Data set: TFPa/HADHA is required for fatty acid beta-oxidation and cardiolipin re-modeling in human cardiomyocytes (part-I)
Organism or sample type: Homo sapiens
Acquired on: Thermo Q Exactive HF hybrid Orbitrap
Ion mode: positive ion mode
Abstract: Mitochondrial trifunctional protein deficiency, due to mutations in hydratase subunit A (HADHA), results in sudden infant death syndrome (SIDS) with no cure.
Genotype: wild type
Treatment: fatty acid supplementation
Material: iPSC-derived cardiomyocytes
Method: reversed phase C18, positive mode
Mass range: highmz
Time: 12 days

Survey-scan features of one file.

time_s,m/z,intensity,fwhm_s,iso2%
38,1519.049,1.9e5,1,49
199,1387.817,3.5e5,2,61
199,1408.492,2.2e5,4,-
199,1409.997,1.7e5,3,-
200,1383.091,1.7e5,3,-
200,1293.672,5.5e4,4,-
200,1809.257,3.6e5,2,27
200,1799.706,2.8e5,2,-
200,1366.599,2.6e5,2,-
200,1800.201,2.1e5,3,-
200,1355.034,1.8e5,2,-
200,1393.628,1.4e5,3,-
200,1785.719,1.2e5,3,-
200,1384.020,1.2e5,3,-
200,1820.686,1.0e5,3,-
200,1357.519,9.9e4,4,-
200,1810.768,8.0e4,3,-
200,1377.509,7.3e4,3,-
200,1400.640,5.1e4,3,-
201,1813.768,3.6e5,3,-
201,1339.051,2.7e5,3,-
201,1383.516,1.8e5,3,-
201,1844.321,9.3e4,3,-
201,1784.217,8.6e4,2,-
201,1849.667,2.7e5,3,-
201,1851.171,2.1e5,3,-
201,1378.511,2.0e5,3,-
201,1853.676,1.5e5,3,-
201,1383.595,1.3e5,3,-
201,1859.695,1.2e5,3,-
201,1376.000,5.7e4,3,-
201,1836.308,4.9e4,3,-
202,1409.493,2.2e5,4,-
202,1407.987,2.1e5,3,-
202,1401.640,1.3e5,3,-
202,1300.637,5.1e4,1,-
225,1313.610,1.3e5,2,40
225,1823.673,8.1e4,1,86
225,1341.641,4.6e4,2,46
226,1419.832,3.6e4,1,51
230,1561.994,3.8e4,2,-
230,1633.996,2.9e5,2,58
230,1655.978,2.3e5,2,60
230,1612.014,2.2e5,2,55
230,1713.937,8.6e4,2,88
230,1583.977,4.7e4,2,-
230,1771.895,4.4e4,2,-
230,1649.961,4.1e4,2,48
230,1605.958,3.6e4,2,-
230,1276.710,3.6e4,2,-
230,1656.480,3.6e4,2,33
230,1247.731,3.6e4,2,-
233,1689.932,5.9e4,3,89
233,1631.976,1.4e5,2,-
233,1614.034,8.8e4,2,47
233,1283.696,5.4e4,3,-
233,1729.925,4.0e4,3,-
233,1252.708,3.8e4,2,-
233,1665.933,2.1e5,2,93
233,1608.476,1.8e5,2,38
233,1601.958,1.5e5,2,54
233,1559.057,1.0e5,2,52
233,1242.210,9.4e4,2,-
233,1270.188,9.4e4,2,-
233,1637.454,8.6e4,2,-
233,1524.017,8.1e4,2,55
233,1723.891,8.0e4,3,109
233,1994.232,8.0e4,1,33
233,1993.729,7.6e4,2,59
233,1605.468,7.3e4,2,-
233,1579.976,7.2e4,2,-
233,1272.199,6.4e4,2,-
233,1666.434,6.0e4,2,98
233,1693.953,5.4e4,3,-
233,1238.197,5.3e4,2,-
233,1617.938,5.1e4,2,-
233,1664.926,4.9e4,2,-
233,1613.451,4.6e4,2,45
233,1695.910,4.5e4,2,76
233,1634.453,4.3e4,2,-
233,1680.447,4.3e4,2,-
233,1617.466,4.2e4,2,-
233,1982.740,4.2e4,2,-
233,1781.847,4.0e4,3,-
233,1697.418,3.9e4,2,-
233,1785.859,3.9e4,3,73
233,1298.663,3.8e4,2,-
233,1752.907,3.7e4,3,-
233,1623.946,3.7e4,2,-
233,1648.954,3.6e4,2,-
233,1663.435,3.5e4,2,-
233,1693.417,3.5e4,3,-
234,1619.963,4.5e4,2,-
234,1645.948,3.8e4,2,-
234,1312.172,3.6e4,3,-
234,1983.241,3.5e4,1,-
234,1211.728,9.6e4,2,-
234,1240.707,9.6e4,2,-
234,1596.978,7.3e4,2,-
234,1685.916,3.6e4,2,-
